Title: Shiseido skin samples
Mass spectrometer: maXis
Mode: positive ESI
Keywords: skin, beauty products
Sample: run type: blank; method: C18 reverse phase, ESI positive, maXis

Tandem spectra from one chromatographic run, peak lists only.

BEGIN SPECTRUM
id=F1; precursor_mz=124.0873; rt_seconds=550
#peak_mz,Intensity
124.087,1.00
123.092,0.13
124.109,0.06
124.036,0.06
123.961,0.04
END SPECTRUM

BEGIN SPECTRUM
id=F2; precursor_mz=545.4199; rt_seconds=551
#peak_mz,Intensity
545.415,1.00
263.162,0.32
233.119,0.15
543.394,0.12
291.190,0.06
195.139,0.05
542.423,0.04
261.146,0.03
147.121,0.03
199.156,0.03
136.085,0.03
508.721,0.03
101.074,0.02
233.085,0.02
403.829,0.02
287.165,0.02
470.804,0.02
264.164,0.02
END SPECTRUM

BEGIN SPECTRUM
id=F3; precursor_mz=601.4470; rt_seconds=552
#peak_mz,Intensity
601.446,1.00
317.174,0.71
599.469,0.19
431.105,0.13
348.239,0.12
413.372,0.10
346.199,0.10
315.148,0.09
230.000,0.08
496.429,0.08
279.198,0.08
318.167,0.08
559.352,0.07
344.231,0.07
582.682,0.07
461.302,0.07
433.347,0.07
555.419,0.07
END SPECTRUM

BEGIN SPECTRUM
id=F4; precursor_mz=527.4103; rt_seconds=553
#peak_mz,Intensity
527.405,1.00
184.889,0.98
457.324,0.66
97.068,0.41
259.130,0.37
365.078,0.35
482.996,0.29
429.284,0.28
149.128,0.27
245.155,0.27
495.343,0.27
525.325,0.26
462.743,0.21
427.343,0.11
178.854,0.09
273.110,0.08
453.370,0.08
525.385,0.08
END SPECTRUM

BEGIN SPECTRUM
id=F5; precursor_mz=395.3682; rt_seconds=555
#peak_mz,Intensity
395.365,1.00
213.162,0.20
393.192,0.19
97.102,0.15
353.301,0.13
81.072,0.12
137.132,0.12
189.158,0.12
90.980,0.12
277.282,0.11
161.131,0.10
177.161,0.10
258.066,0.09
255.199,0.09
190.147,0.08
244.959,0.08
227.179,0.06
327.131,0.06
END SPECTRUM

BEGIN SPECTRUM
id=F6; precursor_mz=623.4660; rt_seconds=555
#peak_mz,Intensity
623.462,1.00
620.455,0.32
621.455,0.17
367.225,0.15
211.093,0.15
621.502,0.09
295.184,0.09
422.798,0.07
477.991,0.07
413.984,0.07
289.282,0.07
605.512,0.06
323.233,0.06
335.250,0.06
363.234,0.06
128.074,0.06
277.033,0.06
364.227,0.06
END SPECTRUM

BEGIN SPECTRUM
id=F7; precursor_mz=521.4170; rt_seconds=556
#peak_mz,Intensity
521.420,1.00
519.404,0.20
223.168,0.09
245.155,0.08
345.813,0.07
488.815,0.07
323.102,0.06
420.819,0.06
322.872,0.06
324.864,0.06
430.805,0.06
356.817,0.05
355.147,0.05
107.086,0.05
354.980,0.04
179.200,0.02
306.812,0.02
331.350,0.02
END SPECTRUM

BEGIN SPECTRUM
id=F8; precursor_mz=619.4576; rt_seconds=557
#peak_mz,Intensity
619.454,1.00
617.469,0.28
363.215,0.20
617.515,0.14
133.103,0.13
395.373,0.11
616.459,0.11
318.170,0.10
333.204,0.09
119.084,0.09
337.277,0.08
361.224,0.08
362.149,0.08
513.761,0.07
331.185,0.07
336.292,0.07
303.154,0.07
321.206,0.06
END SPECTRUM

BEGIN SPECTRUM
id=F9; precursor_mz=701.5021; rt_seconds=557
#peak_mz,Intensity
701.497,1.00
699.479,0.16
445.282,0.13
447.272,0.13
448.276,0.10
699.570,0.09
371.244,0.08
699.673,0.08
391.239,0.08
402.221,0.07
419.244,0.07
375.203,0.07
545.402,0.07
406.799,0.07
245.164,0.06
564.413,0.06
417.225,0.06
431.236,0.06
END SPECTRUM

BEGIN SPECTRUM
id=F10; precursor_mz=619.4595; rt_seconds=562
#peak_mz,Intensity
619.454,1.00
617.452,0.17
101.072,0.12
616.454,0.09
307.186,0.06
174.142,0.05
175.112,0.05
488.781,0.05
601.459,0.05
616.634,0.05
161.051,0.05
179.111,0.04
333.200,0.04
573.412,0.04
318.176,0.04
263.122,0.04
531.331,0.04
555.796,0.04
END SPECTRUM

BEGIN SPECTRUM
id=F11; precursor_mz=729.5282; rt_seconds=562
#peak_mz,Intensity
729.524,1.00
727.513,0.61
475.297,0.16
728.005,0.16
447.275,0.12
181.082,0.10
645.724,0.10
631.459,0.09
361.196,0.09
422.843,0.09
217.076,0.09
215.140,0.08
471.318,0.08
571.420,0.08
632.367,0.08
727.960,0.08
307.151,0.08
382.853,0.08
END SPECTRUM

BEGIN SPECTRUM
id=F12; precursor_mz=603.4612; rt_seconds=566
#peak_mz,Intensity
603.458,1.00
347.219,0.99
601.445,0.24
348.221,0.21
319.184,0.11
317.170,0.07
287.210,0.04
305.166,0.04
600.420,0.04
291.120,0.04
537.818,0.03
307.190,0.03
347.284,0.03
318.172,0.03
262.863,0.03
301.170,0.03
273.189,0.03
600.388,0.03
END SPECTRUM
